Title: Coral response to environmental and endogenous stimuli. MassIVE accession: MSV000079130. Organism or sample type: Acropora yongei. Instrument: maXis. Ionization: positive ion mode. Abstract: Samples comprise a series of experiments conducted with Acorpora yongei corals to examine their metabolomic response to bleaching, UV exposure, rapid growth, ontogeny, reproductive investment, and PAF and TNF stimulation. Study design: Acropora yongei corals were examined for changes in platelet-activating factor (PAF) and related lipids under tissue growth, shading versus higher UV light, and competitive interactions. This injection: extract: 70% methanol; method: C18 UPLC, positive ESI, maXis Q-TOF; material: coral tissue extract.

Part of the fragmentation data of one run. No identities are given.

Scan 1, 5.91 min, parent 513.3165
Product m/z | Abundance [%]
105.070 | 28
107.086 | 26
109.101 | 31
119.085 | 40
121.100 | 38
131.087 | 22
133.101 | 24
134.104 | 24
135.116 | 27
147.120 | 31
148.123 | 36
149.098 | 23
149.131 | 22
157.099 | 24
159.115 | 58
160.121 | 32
161.132 | 80
171.117 | 30
174.135 | 26
175.110 | 24
175.149 | 65
199.148 | 26
241.196 | 54
242.198 | 28
259.206 | 100
260.207 | 31
351.256 | 22
511.293 | 56

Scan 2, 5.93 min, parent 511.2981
Product m/z | Abundance [%]
105.069 | 60
105.114 | 51
119.082 | 53
121.098 | 46
123.047 | 53
130.076 | 55
135.083 | 52
135.118 | 53
145.106 | 53
147.122 | 66
173.130 | 51
177.165 | 52
203.133 | 48
226.977 | 67
241.197 | 51
251.158 | 46
255.154 | 50
259.201 | 59
270.297 | 55
276.126 | 57
296.863 | 63
298.934 | 56
333.242 | 48
351.250 | 100
359.818 | 53
359.879 | 56
390.035 | 66
414.918 | 75

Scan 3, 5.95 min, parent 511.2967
Product m/z | Abundance [%]
104.108 | 100
105.113 | 13
132.103 | 13
133.108 | 10
149.055 | 10
156.033 | 10
163.147 | 13
171.026 | 13
200.986 | 10
209.136 | 12
220.100 | 10
231.218 | 12
235.135 | 10
239.106 | 10
253.109 | 11
254.995 | 12
278.190 | 10
346.883 | 9
349.002 | 12
349.222 | 11
349.368 | 13
351.211 | 13
353.407 | 13
365.092 | 14
368.901 | 10
413.241 | 10
453.322 | 10
508.301 | 10

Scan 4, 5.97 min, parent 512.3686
Product m/z | Abundance [%]
104.107 | 100
105.114 | 20
107.090 | 19
119.081 | 15
121.063 | 19
129.064 | 17
132.101 | 35
138.067 | 17
148.089 | 22
163.144 | 17
173.015 | 16
228.081 | 17
232.214 | 15
252.149 | 17
252.199 | 15
259.204 | 22
260.214 | 18
264.971 | 16
267.123 | 15
310.137 | 18
343.127 | 17
343.886 | 21
349.236 | 25
351.135 | 21
378.321 | 18
421.290 | 19
449.233 | 21
474.959 | 18

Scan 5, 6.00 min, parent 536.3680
Product m/z | Abundance [%]
66.063 | 23
104.108 | 100
132.105 | 44
154.099 | 24
178.099 | 27
191.147 | 22
199.145 | 22
205.086 | 26
221.081 | 23
221.123 | 25
265.100 | 23
283.087 | 24
288.085 | 22
290.970 | 22
313.165 | 24
329.088 | 21
337.071 | 25
344.917 | 23
353.159 | 23
382.206 | 27
383.167 | 23
387.245 | 26
413.309 | 25
450.161 | 27
461.326 | 25
498.233 | 24
527.055 | 31
534.261 | 30

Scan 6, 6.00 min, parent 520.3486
Product m/z | Abundance [%]
97.066 | 10
107.969 | 16
149.064 | 13
181.083 | 9
184.075 | 100
185.076 | 15
186.077 | 15
193.075 | 10
194.041 | 10
200.086 | 10
208.115 | 11
212.972 | 10
217.113 | 10
229.112 | 13
263.247 | 10
274.976 | 9
275.161 | 10
292.122 | 11
307.154 | 11
336.173 | 10
337.292 | 10
386.908 | 9
393.260 | 10
405.197 | 10
424.474 | 9
446.193 | 10
475.262 | 11
513.297 | 11

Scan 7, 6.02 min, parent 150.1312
Product m/z | Abundance [%]
91.050 | 2
93.065 | 3
94.074 | 1
103.057 | 2
104.066 | 2
105.057 | 2
106.065 | 5
108.082 | 3
115.051 | 2
117.070 | 2
118.064 | 2
119.076 | 2
120.081 | 19
121.084 | 5
121.994 | 1
122.096 | 5
132.083 | 2
134.062 | 2
134.097 | 60
134.139 | 1
135.104 | 100
135.172 | 1
136.065 | 2
136.108 | 17
137.112 | 3
145.920 | 2
148.111 | 3
150.128 | 12

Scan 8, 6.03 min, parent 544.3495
Product m/z | Abundance [%]
95.008 | 5
104.106 | 9
124.997 | 9
168.981 | 4
181.086 | 6
184.074 | 100
185.080 | 15
186.077 | 6
187.023 | 4
277.135 | 5
285.887 | 4
328.932 | 3
336.972 | 4
361.269 | 4
369.298 | 4
385.274 | 5
395.481 | 11
424.465 | 5
433.496 | 5
435.097 | 4
439.187 | 5
451.491 | 5
476.830 | 3
487.303 | 5
489.692 | 4
524.385 | 4
526.320 | 5
544.349 | 17

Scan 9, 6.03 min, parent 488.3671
Product m/z | Abundance [%]
95.082 | 47
104.106 | 100
121.098 | 56
122.053 | 73
185.082 | 60
197.128 | 48
207.097 | 73
207.132 | 57
211.144 | 45
220.112 | 51
233.082 | 52
237.147 | 56
256.051 | 54
289.909 | 73
300.926 | 49
318.058 | 86
321.871 | 46
324.881 | 57
325.261 | 55
339.157 | 58
351.318 | 63
377.222 | 56
409.132 | 58
413.224 | 47
429.231 | 74
431.241 | 52
440.895 | 49
488.360 | 47

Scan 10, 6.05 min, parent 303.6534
Product m/z | Abundance [%]
91.053 | 24
107.086 | 21
112.993 | 24
125.097 | 25
138.137 | 28
147.050 | 27
147.117 | 23
158.038 | 22
159.155 | 22
162.127 | 24
164.010 | 20
178.091 | 28
184.077 | 38
190.051 | 24
192.075 | 26
195.015 | 21
200.932 | 22
211.207 | 30
212.238 | 100
213.244 | 24
214.130 | 27
235.062 | 21
240.100 | 30
241.113 | 28
247.098 | 21
256.153 | 22
286.918 | 24
293.969 | 23

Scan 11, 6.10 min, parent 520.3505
Product m/z | Abundance [%]
95.012 | 7
104.108 | 23
105.108 | 7
125.000 | 17
147.115 | 8
172.016 | 9
184.074 | 100
185.073 | 15
186.082 | 9
197.133 | 8
213.132 | 8
224.981 | 8
233.155 | 8
251.123 | 8
297.072 | 10
313.972 | 10
342.125 | 8
347.413 | 9
348.181 | 9
366.062 | 8
383.167 | 9
404.168 | 8
435.301 | 8
451.488 | 9
455.141 | 8
465.242 | 8
503.341 | 9
518.292 | 8

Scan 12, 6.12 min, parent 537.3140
Product m/z | Abundance [%]
104.108 | 74
105.108 | 75
123.040 | 58
132.099 | 66
137.056 | 64
157.044 | 61
175.951 | 59
221.114 | 72
233.110 | 63
234.135 | 84
237.150 | 64
267.123 | 64
274.159 | 78
279.150 | 68
280.162 | 76
295.121 | 89
302.686 | 72
337.155 | 64
349.277 | 75
354.114 | 91
361.129 | 59
375.246 | 62
403.121 | 59
407.263 | 67
425.225 | 86
477.217 | 63
521.328 | 100
528.335 | 91

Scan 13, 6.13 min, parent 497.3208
Product m/z | Abundance [%]
100.047 | 9
104.110 | 10
119.085 | 10
137.054 | 10
147.117 | 9
158.967 | 12
163.151 | 11
177.120 | 8
184.075 | 100
185.074 | 8
209.047 | 9
218.135 | 8
226.955 | 9
236.154 | 52
237.156 | 17
243.198 | 11
251.132 | 9
253.111 | 10
279.197 | 9
296.859 | 10
299.137 | 10
315.201 | 9
322.243 | 9
356.951 | 11
397.316 | 9
399.246 | 9
470.822 | 8
478.353 | 17

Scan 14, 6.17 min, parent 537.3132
Product m/z | Abundance [%]
116.060 | 46
147.028 | 52
148.085 | 61
163.147 | 47
173.127 | 45
203.056 | 48
205.066 | 51
209.078 | 54
225.154 | 53
230.160 | 48
267.198 | 48
267.950 | 50
268.223 | 49
268.279 | 46
277.146 | 100
277.172 | 51
277.208 | 47
309.209 | 52
321.104 | 50
321.761 | 49
369.184 | 53
375.248 | 52
382.829 | 48
392.002 | 53
404.869 | 48
436.835 | 53
461.327 | 46
535.279 | 52

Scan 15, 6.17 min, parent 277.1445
Product m/z | Abundance [%]
93.013 | 18
98.976 | 18
109.021 | 20
112.993 | 20
118.028 | 15
126.965 | 16
131.003 | 67
132.024 | 17
133.005 | 19
138.027 | 15
143.000 | 16
143.066 | 23
147.031 | 22
149.014 | 100
156.037 | 34
158.997 | 17
173.017 | 19
196.115 | 17
215.139 | 19
219.015 | 20
227.024 | 17
230.963 | 19
233.033 | 16
243.207 | 16
244.217 | 18
247.127 | 16
249.939 | 17
265.126 | 18

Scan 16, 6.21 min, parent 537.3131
Product m/z | Abundance [%]
123.044 | 6
141.085 | 6
188.146 | 7
207.103 | 7
210.947 | 8
223.128 | 4
251.120 | 6
259.076 | 6
277.145 | 8
293.184 | 6
309.965 | 5
321.182 | 6
331.225 | 5
349.233 | 5
374.907 | 6
375.443 | 6
377.257 | 9
379.274 | 7
414.844 | 4
424.080 | 5
445.222 | 5
461.312 | 5
470.127 | 5
499.495 | 6
521.414 | 7
522.723 | 8
535.242 | 4
537.306 | 100

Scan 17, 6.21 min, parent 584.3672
Product m/z | Abundance [%]
104.112 | 15
107.965 | 15
109.111 | 15
133.105 | 12
153.167 | 13
160.045 | 16
201.059 | 13
218.068 | 17
223.113 | 13
235.129 | 14
244.986 | 14
245.092 | 18
278.907 | 16
280.169 | 15
353.231 | 16
355.377 | 19
357.162 | 14
369.205 | 24
370.215 | 14
387.284 | 14
409.141 | 14
463.334 | 13
481.246 | 20
513.334 | 13
525.285 | 100
526.285 | 20
527.298 | 18
562.385 | 13

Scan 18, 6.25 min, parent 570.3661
Product m/z | Abundance [%]
104.108 | 52
105.114 | 8
106.049 | 10
111.079 | 5
125.000 | 6
131.086 | 6
145.103 | 6
157.110 | 6
163.155 | 7
166.063 | 5
173.028 | 6
174.098 | 5
184.075 | 100
185.070 | 12
213.158 | 5
215.175 | 6
217.166 | 6
225.163 | 5
242.280 | 6
258.110 | 8
313.288 | 5
341.249 | 6
368.175 | 5
387.291 | 20
388.293 | 13
465.242 | 6
468.191 | 5
552.353 | 12

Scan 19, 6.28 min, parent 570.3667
Product m/z | Abundance [%]
91.056 | 16
98.910 | 19
98.987 | 17
104.107 | 81
121.101 | 22
129.066 | 18
133.099 | 19
157.096 | 17
169.049 | 26
172.124 | 20
173.130 | 17
176.988 | 18
184.074 | 79
199.148 | 27
213.167 | 21
258.122 | 25
284.090 | 17
295.236 | 19
297.000 | 18
363.280 | 16
387.290 | 35
429.875 | 19
465.233 | 31
483.238 | 25
496.023 | 16
509.263 | 100
510.260 | 42
552.344 | 38

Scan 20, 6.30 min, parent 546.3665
Product m/z | Abundance [%]
104.107 | 40
135.120 | 11
137.098 | 13
137.131 | 12
146.985 | 15
173.026 | 12
184.074 | 100
205.032 | 13
240.104 | 13
258.109 | 12
265.048 | 17
271.252 | 13
289.245 | 18
291.123 | 15
297.130 | 13
324.182 | 11
360.128 | 11
363.291 | 16
364.295 | 12
365.191 | 13
376.280 | 11
384.864 | 13
429.215 | 16
457.303 | 24
458.290 | 12
467.047 | 13
468.997 | 15
471.414 | 12

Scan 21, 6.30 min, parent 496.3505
Product m/z | Abundance [%]
104.110 | 28
144.106 | 16
184.074 | 100
185.071 | 16
215.039 | 20
236.151 | 89
258.109 | 19
273.145 | 15
275.151 | 18
279.193 | 19
301.192 | 17
314.286 | 19
319.075 | 15
337.294 | 18
339.903 | 16
357.180 | 18
363.187 | 27
381.207 | 16
393.300 | 17
398.165 | 15
431.440 | 16
431.919 | 16
435.210 | 15
437.259 | 22
440.302 | 19
480.366 | 18
481.387 | 23
493.245 | 19

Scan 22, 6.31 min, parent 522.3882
Product m/z | Abundance [%]
104.108 | 17
125.004 | 20
133.099 | 23
144.100 | 19
184.074 | 90
184.114 | 25
185.076 | 18
194.952 | 18
233.155 | 25
236.149 | 100
236.186 | 17
247.168 | 19
258.109 | 22
279.154 | 17
282.174 | 22
303.105 | 17
308.772 | 16
321.261 | 17
339.289 | 16
376.466 | 21
398.320 | 21
430.027 | 22
433.285 | 21
434.313 | 25
435.837 | 18
451.501 | 20
504.374 | 21
522.381 | 69

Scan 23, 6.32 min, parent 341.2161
Product m/z | Abundance [%]
96.092 | 74
111.083 | 62
117.075 | 85
119.085 | 61
125.028 | 78
127.052 | 67
134.097 | 68
145.103 | 85
162.099 | 57
171.117 | 93
179.077 | 75
183.116 | 75
186.123 | 72
188.911 | 71
199.141 | 67
209.078 | 58
217.131 | 81
218.877 | 61
226.170 | 67
237.113 | 81
238.119 | 60
255.123 | 75
273.141 | 85
282.191 | 97
283.118 | 64
312.944 | 62
319.274 | 67
339.153 | 100

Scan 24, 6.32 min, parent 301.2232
Product m/z | Abundance [%]
105.069 | 100
107.086 | 31
117.068 | 26
119.085 | 47
120.090 | 28
129.072 | 27
131.085 | 59
132.088 | 41
133.102 | 40
134.108 | 17
134.997 | 16
145.101 | 34
147.084 | 33
147.116 | 24
149.097 | 21
155.062 | 22
155.085 | 20
157.102 | 32
173.129 | 22
193.122 | 16
195.920 | 17
199.145 | 20
224.918 | 24
237.164 | 25
238.116 | 17
241.154 | 23
244.924 | 17
255.130 | 31

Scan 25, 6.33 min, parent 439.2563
Product m/z | Abundance [%]
98.987 | 85
151.012 | 76
153.088 | 76
167.116 | 66
193.014 | 85
195.007 | 66
197.052 | 78
217.084 | 74
221.150 | 74
231.172 | 84
235.205 | 71
243.105 | 84
243.138 | 87
255.147 | 75
261.139 | 88
266.285 | 78
267.288 | 81
279.163 | 76
310.144 | 74
318.044 | 87
340.162 | 100
351.229 | 90
351.259 | 99
357.177 | 68
361.110 | 90
364.256 | 75
393.231 | 90
417.077 | 82

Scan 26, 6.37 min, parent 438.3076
Product m/z | Abundance [%]
92.060 | 1
98.985 | 2
113.070 | 1
136.018 | 2
136.930 | 1
142.028 | 2
155.011 | 9
187.148 | 1
237.121 | 2
243.136 | 2
255.130 | 2
256.123 | 1
261.085 | 1
266.286 | 100
267.289 | 23
268.299 | 2
274.147 | 2
284.295 | 22
285.297 | 7
286.288 | 1
364.261 | 9
365.263 | 4
419.291 | 1
420.290 | 5
421.284 | 2
433.202 | 2
438.306 | 2

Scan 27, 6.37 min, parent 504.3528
Product m/z | Abundance [%]
104.108 | 38
105.111 | 3
137.054 | 3
146.982 | 6
156.075 | 3
158.967 | 3
185.996 | 3
196.048 | 3
220.145 | 3
237.113 | 3
243.126 | 3
257.761 | 3
262.025 | 3
288.048 | 4
307.818 | 3
309.139 | 3
331.196 | 3
349.177 | 3
363.247 | 3
386.702 | 4
401.247 | 5
445.272 | 100
446.273 | 22
447.269 | 4
458.255 | 3
472.322 | 3
487.331 | 3
501.263 | 3

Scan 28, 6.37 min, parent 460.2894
Product m/z | Abundance [%]
97.023 | 7
120.968 | 11
145.999 | 12
156.038 | 7
158.975 | 6
176.992 | 100
177.998 | 17
191.031 | 5
195.004 | 30
221.040 | 5
236.979 | 6
260.812 | 8
261.165 | 5
270.166 | 7
271.132 | 6
279.174 | 7
337.273 | 13
359.200 | 6
373.210 | 7
399.228 | 9
417.238 | 87
417.284 | 9
418.243 | 12
421.225 | 6
433.203 | 10
434.193 | 7
451.214 | 6
456.225 | 6

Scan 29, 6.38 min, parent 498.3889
Product m/z | Abundance [%]
98.066 | 5
104.109 | 4
109.107 | 4
130.085 | 4
144.102 | 4
158.962 | 4
175.147 | 7
193.128 | 4
205.004 | 5
218.138 | 5
236.151 | 75
237.154 | 8
242.014 | 5
251.082 | 4
287.130 | 4
316.096 | 4
337.273 | 6
348.843 | 4
359.249 | 5
368.160 | 4
379.402 | 5
393.292 | 4
406.079 | 4
412.041 | 4
436.387 | 6
480.365 | 32
481.374 | 10
498.382 | 100

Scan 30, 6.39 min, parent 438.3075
Product m/z | Abundance [%]
95.087 | 3
98.987 | 1
104.104 | 2
109.100 | 2
111.116 | 2
121.103 | 2
136.024 | 2
155.011 | 6
180.965 | 1
187.906 | 3
213.124 | 2
244.034 | 2
266.285 | 100
266.931 | 1
267.176 | 1
267.286 | 17
268.293 | 4
284.296 | 22
285.298 | 13
307.193 | 2
308.975 | 1
339.084 | 1
344.153 | 2
352.872 | 2
364.260 | 9
420.282 | 2
420.294 | 2
438.304 | 5

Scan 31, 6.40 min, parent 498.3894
Product m/z | Abundance [%]
95.090 | 20
123.082 | 13
144.109 | 13
147.120 | 14
153.056 | 17
184.072 | 25
194.091 | 16
210.968 | 13
227.168 | 15
236.151 | 100
237.156 | 16
244.112 | 16
289.167 | 13
299.213 | 15
308.230 | 14
313.050 | 15
313.117 | 17
325.201 | 15
333.199 | 13
337.284 | 16
353.216 | 13
378.844 | 21
382.276 | 15
408.811 | 13
413.205 | 15
414.841 | 13
480.368 | 21
481.400 | 14

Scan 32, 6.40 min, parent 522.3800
Product m/z | Abundance [%]
104.107 | 24
150.966 | 8
184.074 | 100
185.071 | 6
197.981 | 8
201.166 | 6
219.053 | 8
228.987 | 7
236.005 | 8
236.152 | 26
237.113 | 7
258.106 | 8
268.305 | 6
275.089 | 7
290.075 | 8
292.861 | 7
327.206 | 9
339.291 | 17
363.991 | 6
382.156 | 7
416.208 | 8
433.287 | 9
451.490 | 8
476.239 | 12
485.264 | 7
486.259 | 9
504.347 | 8
522.373 | 11

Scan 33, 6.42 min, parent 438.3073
Product m/z | Abundance [%]
97.099 | 5
111.120 | 7
135.002 | 5
142.026 | 10
153.061 | 5
155.012 | 11
156.010 | 5
166.053 | 6
167.070 | 7
169.989 | 5
219.044 | 5
228.978 | 5
237.113 | 6
240.922 | 5
244.143 | 6
266.219 | 6
266.284 | 100
267.289 | 21
267.321 | 6
282.051 | 5
284.291 | 25
298.882 | 5
349.203 | 5
363.239 | 6
364.265 | 5
365.261 | 9
396.107 | 6
420.287 | 6

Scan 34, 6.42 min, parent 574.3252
Product m/z | Abundance [%]
95.087 | 7
104.105 | 9
106.050 | 5
109.102 | 6
123.118 | 8
125.093 | 6
135.117 | 7
162.142 | 9
166.060 | 6
173.019 | 14
174.140 | 6
178.155 | 5
184.074 | 41
185.072 | 7
189.159 | 6
221.147 | 6
235.028 | 5
245.185 | 6
315.275 | 5
326.904 | 6
367.370 | 6
369.096 | 6
374.892 | 5
389.305 | 100
390.312 | 23
391.317 | 17
453.067 | 6
515.243 | 6

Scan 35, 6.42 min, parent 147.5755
Product m/z | Abundance [%]
89.943 | 4
91.060 | 4
104.051 | 5
105.955 | 4
106.077 | 2
107.085 | 4
110.976 | 5
115.006 | 4
115.050 | 5
117.068 | 4
120.058 | 4
120.081 | 11
120.996 | 2
121.092 | 6
121.969 | 5
122.096 | 4
123.967 | 5
124.013 | 5
131.960 | 4
133.963 | 3
133.989 | 4
134.097 | 21
135.104 | 100
136.088 | 3
136.106 | 5
136.133 | 2
146.060 | 4

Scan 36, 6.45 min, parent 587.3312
Product m/z | Abundance [%]
80.877 | 65
97.069 | 73
163.071 | 48
173.024 | 67
184.075 | 73
235.000 | 54
245.154 | 48
250.184 | 49
255.128 | 54
298.896 | 60
299.131 | 66
329.196 | 55
330.157 | 50
357.139 | 100
362.943 | 70
389.292 | 54
390.294 | 49
401.193 | 51
405.305 | 63
425.171 | 62
427.007 | 49
444.782 | 66
499.309 | 65
499.344 | 51
531.234 | 61
542.092 | 50
544.778 | 55
575.351 | 70

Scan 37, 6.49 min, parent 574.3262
Product m/z | Abundance [%]
104.108 | 17
106.050 | 12
107.087 | 12
109.101 | 9
119.090 | 11
121.101 | 7
131.087 | 13
147.115 | 7
155.010 | 9
165.127 | 7
171.116 | 10
173.024 | 33
184.074 | 68
185.071 | 12
204.187 | 7
217.194 | 11
231.216 | 7
242.044 | 9
243.214 | 8
260.054 | 7
298.258 | 9
315.268 | 29
389.306 | 100
390.308 | 30
391.313 | 13
402.298 | 26
403.299 | 8
572.365 | 9

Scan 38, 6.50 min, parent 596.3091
Product m/z | Abundance [%]
104.108 | 21
117.070 | 5
120.967 | 13
130.053 | 5
145.099 | 6
161.990 | 5
184.078 | 5
189.163 | 5
197.072 | 6
207.998 | 53
221.117 | 5
252.016 | 5
338.048 | 5
361.190 | 5
371.207 | 5
389.306 | 15
411.288 | 7
429.291 | 6
491.255 | 24
492.256 | 9
509.266 | 100
510.268 | 21
511.273 | 15
525.232 | 7
535.279 | 20
536.283 | 7
543.748 | 5
550.287 | 7

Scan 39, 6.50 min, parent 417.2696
Product m/z | Abundance [%]
105.073 | 85
107.090 | 77
117.072 | 72
145.015 | 75
145.063 | 80
153.091 | 76
177.126 | 77
179.144 | 85
195.099 | 60
207.141 | 69
210.965 | 96
213.045 | 64
213.127 | 53
233.879 | 69
243.133 | 69
246.078 | 56
263.205 | 72
273.148 | 77
282.091 | 88
291.059 | 53
291.113 | 100
308.167 | 53
317.186 | 57
323.391 | 59
355.044 | 56
373.179 | 65
382.397 | 84
415.250 | 65

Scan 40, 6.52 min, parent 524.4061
Product m/z | Abundance [%]
113.059 | 11
115.070 | 8
117.068 | 9
144.102 | 11
149.133 | 9
153.128 | 8
158.960 | 9
159.115 | 8
174.103 | 8
175.994 | 7
236.151 | 100
237.153 | 27
238.153 | 22
276.901 | 9
337.177 | 10
337.207 | 8
356.275 | 8
361.209 | 11
363.114 | 7
363.163 | 12
392.787 | 7
411.168 | 9
417.256 | 7
441.853 | 8
480.174 | 9
506.370 | 13
506.410 | 14
524.400 | 58

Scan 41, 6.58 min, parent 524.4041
Product m/z | Abundance [%]
99.048 | 8
111.085 | 9
123.115 | 11
129.052 | 8
136.919 | 9
144.104 | 45
165.087 | 11
186.115 | 8
218.939 | 9
223.164 | 10
236.151 | 100
237.152 | 14
316.163 | 8
324.971 | 9
365.191 | 8
371.221 | 10
393.304 | 10
397.479 | 10
400.034 | 8
405.231 | 9
406.260 | 11
407.267 | 8
419.321 | 16
431.163 | 10
439.196 | 9
455.273 | 13
506.385 | 38
507.388 | 18

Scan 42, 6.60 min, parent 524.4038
Product m/z | Abundance [%]
100.073 | 3
105.069 | 4
144.103 | 7
146.112 | 4
160.121 | 4
165.128 | 3
191.067 | 3
236.150 | 43
238.148 | 6
239.097 | 3
243.148 | 3
250.080 | 3
276.334 | 3
290.153 | 4
316.658 | 5
338.882 | 3
386.865 | 4
389.198 | 3
423.277 | 4
425.163 | 4
462.396 | 3
469.225 | 4
483.192 | 4
506.384 | 20
507.388 | 10
508.397 | 5
521.364 | 3
524.396 | 100

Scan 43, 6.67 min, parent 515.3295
Product m/z | Abundance [%]
107.967 | 100
137.056 | 35
145.015 | 41
186.041 | 26
227.943 | 30
235.141 | 28
236.935 | 37
243.064 | 34
255.150 | 40
261.030 | 28
283.952 | 40
308.174 | 38
334.871 | 32
343.233 | 48
359.184 | 32
362.124 | 37
378.158 | 39
382.136 | 30
388.845 | 28
401.863 | 28
407.829 | 38
445.298 | 34
447.952 | 37
450.314 | 35
450.994 | 35
465.821 | 41
469.251 | 27
513.298 | 30

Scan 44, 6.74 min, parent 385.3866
Product m/z | Abundance [%]
124.120 | 8
137.096 | 6
151.074 | 7
155.181 | 6
179.192 | 6
190.998 | 6
195.141 | 6
199.114 | 6
203.142 | 7
204.930 | 6
236.106 | 5
253.139 | 5
257.141 | 6
292.902 | 6
295.110 | 7
299.130 | 9
305.862 | 7
312.912 | 7
324.236 | 6
324.326 | 100
325.324 | 18
326.334 | 13
327.801 | 6
328.854 | 8
332.926 | 5
334.144 | 5
340.761 | 7
359.007 | 6

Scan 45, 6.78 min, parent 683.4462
Product m/z | Abundance [%]
129.985 | 14
135.092 | 15
140.146 | 22
192.108 | 13
301.145 | 29
335.132 | 14
349.229 | 17
352.155 | 21
361.239 | 13
363.220 | 13
365.195 | 16
367.225 | 17
372.169 | 16
373.239 | 16
378.295 | 17
393.178 | 18
396.159 | 15
397.229 | 20
407.223 | 20
415.214 | 17
423.323 | 17
459.116 | 17
519.898 | 14
537.289 | 19
541.448 | 17
556.317 | 13
559.753 | 15
683.441 | 100

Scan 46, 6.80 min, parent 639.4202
Product m/z | Abundance [%]
132.106 | 66
135.055 | 93
145.099 | 75
151.125 | 100
181.081 | 87
184.072 | 59
197.133 | 75
215.072 | 74
219.133 | 71
254.106 | 81
270.320 | 56
274.937 | 78
294.153 | 78
301.144 | 81
329.204 | 65
343.684 | 69
361.076 | 59
411.863 | 56
415.214 | 65
421.119 | 71
476.326 | 63
512.077 | 91
521.282 | 85
526.023 | 76
591.371 | 81
601.051 | 56
637.226 | 72
637.276 | 81

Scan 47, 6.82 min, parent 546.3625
Product m/z | Abundance [%]
104.106 | 40
133.087 | 15
146.982 | 22
204.961 | 13
205.129 | 14
219.094 | 12
270.320 | 12
280.878 | 10
283.252 | 12
302.146 | 11
341.305 | 11
341.904 | 14
342.323 | 13
349.251 | 11
353.156 | 15
370.876 | 10
384.076 | 17
390.070 | 17
405.261 | 12
426.465 | 14
433.140 | 13
453.830 | 11
481.256 | 10
487.280 | 100
487.510 | 11
488.274 | 20
489.276 | 10
543.265 | 12

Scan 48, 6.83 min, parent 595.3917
Product m/z | Abundance [%]
119.085 | 67
135.004 | 75
149.094 | 36
195.004 | 60
197.075 | 40
223.104 | 77
254.118 | 60
255.946 | 63
259.072 | 70
277.188 | 36
305.111 | 84
349.266 | 58
352.233 | 77
369.226 | 52
377.188 | 58
391.329 | 74
427.258 | 40
442.895 | 58
463.261 | 38
463.843 | 44
496.804 | 100
505.245 | 56
508.790 | 48
509.279 | 52
511.293 | 55
520.324 | 44
524.267 | 66
549.647 | 51

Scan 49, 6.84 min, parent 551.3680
Product m/z | Abundance [%]
107.971 | 78
115.961 | 77
124.999 | 77
125.095 | 100
142.063 | 87
158.960 | 57
173.015 | 60
184.074 | 91
219.074 | 65
251.120 | 57
254.134 | 72
270.313 | 82
273.056 | 79
275.709 | 66
279.093 | 57
280.142 | 66
305.190 | 81
363.201 | 59
367.320 | 85
368.331 | 93
394.888 | 60
409.233 | 60
461.249 | 81
477.652 | 69
482.995 | 94
492.316 | 59
506.794 | 68
549.418 | 77

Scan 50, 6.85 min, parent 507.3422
Product m/z | Abundance [%]
156.075 | 57
156.986 | 69
165.018 | 89
203.028 | 56
214.112 | 82
237.917 | 63
238.872 | 81
247.133 | 75
251.025 | 61
251.098 | 63
261.146 | 57
291.155 | 100
294.214 | 65
295.068 | 61
302.246 | 68
307.214 | 54
309.202 | 68
324.856 | 86
337.963 | 63
350.822 | 63
352.872 | 63
371.164 | 79
371.224 | 65
372.161 | 56
382.213 | 60
416.321 | 75
428.011 | 75
448.950 | 54

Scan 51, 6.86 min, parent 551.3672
Product m/z | Abundance [%]
110.020 | 45
115.961 | 100
177.051 | 55
181.086 | 52
184.070 | 87
207.094 | 47
211.045 | 48
223.062 | 49
225.115 | 56
231.208 | 53
266.083 | 75
266.174 | 50
270.320 | 45
277.142 | 49
278.140 | 53
284.878 | 55
322.854 | 54
329.871 | 57
341.227 | 86
399.055 | 49
407.198 | 52
408.979 | 47
414.820 | 51
422.790 | 62
461.258 | 61
464.353 | 47
466.240 | 57
484.237 | 60
